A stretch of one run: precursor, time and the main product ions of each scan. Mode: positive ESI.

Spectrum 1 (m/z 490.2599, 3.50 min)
110.071:55;120.079:58;129.102:60;136.076:63;143.116:57;166.060:46;173.125:57;175.117:61;185.093:52;197.124:51;200.140:53;201.123:46;212.104:100;258.144:47

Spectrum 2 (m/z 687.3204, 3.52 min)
102.056:74;129.101:74;136.075:80;148.061:69;183.147:52;187.106:100;199.107:65;201.124:80;211.144:70;224.107:51;261.144:54;365.190:59;445.239:58;521.738:61

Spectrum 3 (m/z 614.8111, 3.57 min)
110.071:80;129.102:64;159.091:93;175.118:87;183.111:100;187.143:79;201.123:63;211.104:61;228.134:62;230.114:78;284.163:63;342.132:96;355.197:63;387.268:69

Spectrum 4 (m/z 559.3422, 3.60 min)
110.073:48;120.080:45;129.103:47;136.074:53;162.091:40;173.127:43;175.119:40;183.114:42;199.108:45;201.123:54;207.112:100;228.135:37;243.096:47;272.168:38

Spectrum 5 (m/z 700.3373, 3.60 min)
129.103:24;136.075:27;159.113:100;187.108:67;197.128:24;245.078:24;252.127:20;284.119:18;359.203:98;429.220:18;431.176:51;498.228:19;697.273:31;698.375:21

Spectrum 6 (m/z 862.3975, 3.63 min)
187.106:62;197.128:35;217.080:27;228.137:28;300.192:36;387.182:26;487.210:73;545.207:32;563.211:59;648.297:52;658.286:52;676.298:90;677.302:29;862.399:100

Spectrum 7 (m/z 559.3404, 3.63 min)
101.072:61;120.082:75;129.101:97;130.051:56;136.075:65;173.128:63;175.119:67;187.147:58;195.085:58;201.121:65;207.115:100;425.205:62;426.201:54;556.237:81

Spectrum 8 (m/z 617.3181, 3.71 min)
136.076:14;147.113:17;157.133:92;173.128:58;185.128:46;201.123:23;226.154:15;244.165:100;268.165:26;286.176:21;328.114:31;343.232:18;346.123:30;491.175:16

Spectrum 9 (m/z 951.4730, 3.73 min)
129.101:10;240.096:15;330.127:26;365.222:17;401.165:52;402.169:17;452.245:20;453.250:11;500.231:17;569.260:13;587.262:11;693.377:11;949.464:12;951.475:100

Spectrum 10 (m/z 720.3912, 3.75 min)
101.070:41;141.102:45;169.096:43;186.085:60;193.096:35;215.138:28;226.119:93;228.137:27;297.156:100;317.194:39;325.186:49;368.225:34;396.223:57;720.397:93

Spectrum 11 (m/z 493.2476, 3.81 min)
110.072:70;115.087:43;120.080:84;129.101:53;136.075:57;141.102:51;158.095:42;174.056:33;175.117:100;201.125:43;226.117:37;252.109:34;428.223:41;482.227:34

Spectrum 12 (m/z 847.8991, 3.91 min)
129.102:100;213.088:8;226.118:46;227.064:9;240.137:11;244.128:42;258.142:10;262.138:13;355.158:14;373.171:16;409.210:23;544.210:11;725.861:10;847.900:100

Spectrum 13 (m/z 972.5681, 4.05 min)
301.153:7;329.151:7;414.231:8;468.251:10;485.272:8;559.344:10;596.309:7;614.310:8;615.309:8;827.477:7;894.438:12;955.539:12;956.539:9;972.570:100

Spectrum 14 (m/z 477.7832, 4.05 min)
110.070:86;120.080:89;129.102:100;136.076:54;138.065:44;147.113:50;159.089:54;171.113:44;186.092:43;187.070:49;201.122:57;213.085:71;215.140:47;260.193:44

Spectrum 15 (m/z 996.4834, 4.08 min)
201.126:28;243.133:22;383.189:50;484.235:22;486.295:28;496.277:24;514.284:24;526.290:22;597.334:24;613.288:22;744.366:27;908.443:22;994.488:24;996.484:100

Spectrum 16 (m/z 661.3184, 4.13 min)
110.071:54;120.079:38;129.102:36;171.114:38;175.118:52;185.092:51;187.142:92;201.122:49;215.140:100;233.094:92;235.109:38;261.089:87;344.181:39;601.323:42

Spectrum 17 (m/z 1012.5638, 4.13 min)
226.120:20;228.135:13;297.154:22;396.223:37;397.220:18;429.271:35;465.249:12;530.319:14;566.291:35;567.292:13;584.298:25;895.472:13;896.483:14;1012.563:100

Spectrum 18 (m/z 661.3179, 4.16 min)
120.079:56;129.102:89;147.078:46;167.081:93;175.118:48;185.091:72;187.144:62;201.120:46;215.138:77;233.095:100;235.102:45;261.089:91;388.155:56;470.221:45

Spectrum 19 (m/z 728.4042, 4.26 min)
110.071:21;116.072:11;120.079:22;136.072:15;173.092:14;173.127:14;175.120:17;187.105:11;213.127:11;221.126:10;249.143:14;699.331:10;699.671:10;728.405:100

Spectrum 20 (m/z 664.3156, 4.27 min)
110.072:74;129.101:100;169.096:55;173.127:68;186.123:92;201.121:90;214.118:89;228.135:68;244.167:77;285.154:62;371.182:75;487.272:70;515.258:86;664.311:60

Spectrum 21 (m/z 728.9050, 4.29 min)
110.069:24;120.080:17;129.102:27;136.074:23;173.093:19;173.128:17;175.119:20;201.122:15;213.086:24;217.116:14;235.120:14;288.201:15;506.250:16;728.906:100

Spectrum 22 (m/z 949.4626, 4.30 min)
186.090:26;215.139:26;283.143:20;306.076:19;310.210:34;316.147:19;530.282:28;559.217:17;604.238:19;622.244:37;623.246:17;818.364:35;819.366:17;949.466:100

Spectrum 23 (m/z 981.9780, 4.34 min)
173.131:50;175.117:26;201.122:75;272.170:100;373.223:56;374.223:35;383.225:79;384.234:32;502.286:42;530.285:26;616.304:31;729.388:26;973.964:26;981.978:58

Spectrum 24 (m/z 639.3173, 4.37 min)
120.082:52;129.101:34;173.130:29;185.163:44;187.144:38;197.128:40;201.125:35;207.111:36;213.159:47;215.140:40;228.130:44;254.149:100;272.160:44;290.112:38

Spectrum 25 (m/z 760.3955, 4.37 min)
136.078:85;155.080:53;187.079:44;201.082:66;201.123:45;258.146:62;262.115:63;329.177:69;386.204:52;400.219:87;444.216:54;499.287:100;685.356:45;760.390:88

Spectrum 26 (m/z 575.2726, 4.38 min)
110.071:59;113.070:48;120.079:90;129.102:100;173.126:51;175.119:56;189.073:65;197.130:55;200.140:61;201.123:51;215.140:99;229.117:56;304.162:50;328.129:42

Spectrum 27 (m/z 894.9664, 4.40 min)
129.104:39;187.145:100;215.137:75;217.109:27;243.137:39;284.118:34;298.175:41;299.174:27;316.185:43;344.179:45;411.256:25;429.270:33;443.242:39;657.379:30

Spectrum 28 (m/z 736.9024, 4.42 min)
129.103:32;136.077:37;175.121:33;196.144:47;197.128:82;201.120:34;214.155:100;215.139:39;242.151:77;355.236:62;421.244:46;439.253:58;440.260:33;727.901:61

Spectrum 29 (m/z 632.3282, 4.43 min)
110.071:89;120.081:93;129.102:100;136.074:61;159.092:100;171.112:49;173.130:58;175.117:55;176.113:53;185.163:52;187.106:74;201.123:96;217.082:51;258.147:49

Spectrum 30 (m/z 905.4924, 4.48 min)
171.113:27;199.108:61;227.101:100;279.118:42;318.167:57;340.185:52;373.174:28;503.248:27;504.248:27;540.301:34;592.297:94;593.313:35;653.388:31;905.502:73

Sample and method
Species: Mus musculus
Mass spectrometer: maXis
Preparation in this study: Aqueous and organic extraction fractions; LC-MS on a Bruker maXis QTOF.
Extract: aqueous
Study: Mouse dataset
